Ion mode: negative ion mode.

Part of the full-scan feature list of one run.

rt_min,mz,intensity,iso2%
4.24,748.270,1.7e1,-
4.24,811.313,9.1e0,-
4.25,662.210,3.7e1,-
4.25,718.016,1.4e1,-
4.25,725.187,9.2e0,-
4.26,646.062,4.6e1,-
4.26,715.106,1.0e1,-
4.26,478.065,9.1e0,-
4.26,790.981,8.1e0,-
4.27,692.078,6.4e1,-
4.27,693.074,5.9e1,-
4.27,647.069,3.4e1,-
4.27,372.044,1.3e1,-
4.27,160.042,1.2e1,-
4.28,101.024,2.2e1,-
4.28,611.139,1.1e1,-
4.28,473.006,7.1e0,-
4.29,697.139,2.6e1,-
4.29,410.007,2.3e1,-
4.30,662.195,3.3e1,-
4.30,667.205,1.3e1,-
4.30,115.919,1.0e1,-
4.30,663.212,2.0e1,-
4.31,477.061,1.3e1,-
4.32,267.087,3.6e1,-
4.33,436.068,5.7e1,-
4.33,115.923,9.1e0,-
4.33,173.869,7.8e0,-
4.33,134.986,7.1e0,-
4.34,116.926,4.2e1,-
4.34,624.179,2.5e1,-
4.34,145.931,8.7e0,-
4.35,116.929,5.1e1,-
4.35,218.869,8.1e0,-
4.35,127.871,8.1e0,-
4.36,591.175,3.2e1,-
4.36,944.341,2.3e1,-
4.37,441.284,3.8e1,-
4.38,797.325,2.0e1,-
4.38,132.866,8.1e0,-
4.39,611.199,2.5e1,-
4.39,530.101,2.2e1,-
4.39,361.164,1.9e1,-
4.39,449.142,1.9e1,-
4.39,125.876,1.0e1,-
4.40,476.181,2.1e1,-
4.40,136.875,1.2e1,-
4.40,168.836,1.2e1,-
4.40,145.935,1.1e1,-
4.40,132.870,7.1e0,-
4.43,329.141,4.6e1,-
4.43,777.259,2.9e1,-
4.43,778.242,2.0e1,-
4.43,117.933,9.1e0,-
4.44,521.204,5.1e1,-
4.44,223.062,2.2e1,-
4.44,134.988,8.1e0,-
4.46,146.941,9.4e0,-
4.46,631.240,3.2e1,-
4.47,850.241,2.9e1,-
4.47,102.946,2.0e1,-
4.47,867.235,1.4e1,-
4.48,633.262,3.7e1,-
4.50,577.979,3.8e1,-
4.51,557.016,5.3e1,-
4.51,525.051,5.3e1,-
4.51,137.009,4.5e1,-
4.51,154.053,3.8e1,-
4.51,549.986,2.0e1,-
4.51,345.907,1.3e1,-
4.51,635.159,1.2e1,-
4.51,168.891,7.7e0,-
4.52,547.995,7.0e1,-
4.52,1025.268,6.3e1,-
4.52,977.114,5.2e1,-
4.52,283.997,4.6e1,-
4.52,445.042,4.5e1,-
4.52,1010.053,4.4e1,-
4.52,385.151,4.4e1,-
4.52,532.981,4.0e1,-
4.52,383.057,3.8e1,-
4.52,170.834,3.1e1,-
4.52,223.097,2.6e1,-
4.52,226.877,2.5e1,-
4.52,172.832,2.4e1,-
4.52,115.923,1.8e1,-
4.52,168.840,1.5e1,-
4.52,247.851,1.4e1,-
4.53,612.192,1.7e1,-
4.53,174.827,1.0e1,-
4.53,287.907,8.1e0,-
4.54,571.212,1.3e1,-
4.55,510.052,5.3e1,-
4.55,739.211,4.7e1,-
4.56,510.042,4.9e1,-
4.57,432.199,6.8e1,-
4.57,179.057,1.2e1,-
4.57,801.322,1.4e1,-
4.57,754.232,1.1e1,-
4.60,704.018,1.7e1,-
4.60,777.246,1.7e1,-
4.61,679.087,3.4e1,-
4.61,795.225,2.3e1,-
4.61,419.127,1.2e1,-
4.62,667.051,2.6e1,-
4.62,861.332,1.5e1,-
4.63,102.949,2.5e1,-
4.63,907.312,2.1e1,-
4.63,976.386,1.8e1,-
4.63,115.919,1.1e1,-
4.63,699.244,7.1e0,-
4.63,672.078,1.3e1,-
4.63,635.266,1.2e1,-
4.64,745.274,8.1e0,-
4.64,485.033,8.1e0,-
4.65,267.073,5.1e1,-
4.65,618.100,3.5e1,-
4.65,103.919,1.3e1,-
4.65,100.928,9.1e0,-
4.66,729.260,2.0e1,-
4.66,183.011,1.5e1,-
4.67,427.202,3.3e1,-
4.67,115.924,8.1e0,-
4.68,153.092,1.5e1,-
4.68,359.148,4.6e1,-
4.69,607.166,5.1e1,-
4.69,620.117,5.0e1,-
4.69,635.280,1.5e1,-
4.69,206.972,1.0e1,-
4.71,717.272,4.8e1,-
4.71,419.136,2.0e1,-
4.71,134.871,1.2e1,-
4.73,100.936,8.1e0,-
4.74,454.022,4.7e1,-
4.74,611.200,7.1e0,-
4.75,235.097,3.2e1,-
4.76,585.192,3.4e1,-
4.76,183.014,1.4e1,-
4.76,103.921,1.2e1,-
4.77,207.012,5.4e1,-
4.78,534.174,2.6e1,-
4.78,820.296,1.6e1,-
4.78,807.285,1.2e1,-
4.78,647.008,9.2e0,-
4.78,174.832,8.1e0,-
4.79,533.162,6.9e1,-
4.79,486.051,3.1e1,-
4.79,359.154,1.6e1,-
4.79,168.835,1.0e1,-
4.79,598.088,1.5e1,-
4.79,561.022,8.1e0,-
4.80,463.151,4.5e1,-
4.80,604.051,3.5e1,-
4.80,390.136,3.1e1,-
4.80,535.162,2.4e1,-
4.80,115.921,1.6e1,-
4.81,193.049,5.9e1,-
4.81,387.170,4.2e1,-
4.81,505.123,3.4e1,-
4.81,117.926,1.1e1,-
4.82,753.220,3.9e1,-
4.82,225.113,3.0e1,-
4.85,981.331,1.7e1,-
4.85,966.334,1.9e1,-
4.85,183.016,1.6e1,-
4.86,565.190,5.8e1,-
4.86,539.335,1.1e1,-
4.88,446.999,1.9e1,-
4.88,174.828,1.1e1,-
4.89,421.998,6.5e1,-
4.89,309.105,6.4e1,-
4.89,116.928,6.2e1,-
4.89,505.139,5.0e1,-
4.89,1127.071,4.1e1,-
4.89,800.099,3.6e1,-
4.90,1126.044,4.3e1,-
4.90,1806.254,4.2e1,-
4.90,1465.148,3.9e1,-
4.90,804.041,2.6e1,-
4.90,355.069,2.5e1,-
4.90,526.008,2.5e1,-
4.90,151.038,2.4e1,-
4.90,860.013,1.9e1,-
4.90,755.067,1.5e1,-
4.90,713.148,1.1e1,-
4.90,166.062,6.5e1,-
4.90,180.076,6.1e1,-
4.90,207.029,5.8e1,-
4.90,480.004,4.1e1,-
4.90,801.075,3.3e1,-
4.90,585.121,2.9e1,-
4.90,807.017,2.3e1,-
4.90,723.130,2.1e1,-
4.90,226.074,2.1e1,-
4.90,152.045,1.8e1,-
4.90,153.055,1.8e1,-
4.90,762.054,1.6e1,-
4.90,121.031,1.6e1,-
4.90,1474.110,1.5e1,-
4.90,1477.144,1.4e1,-
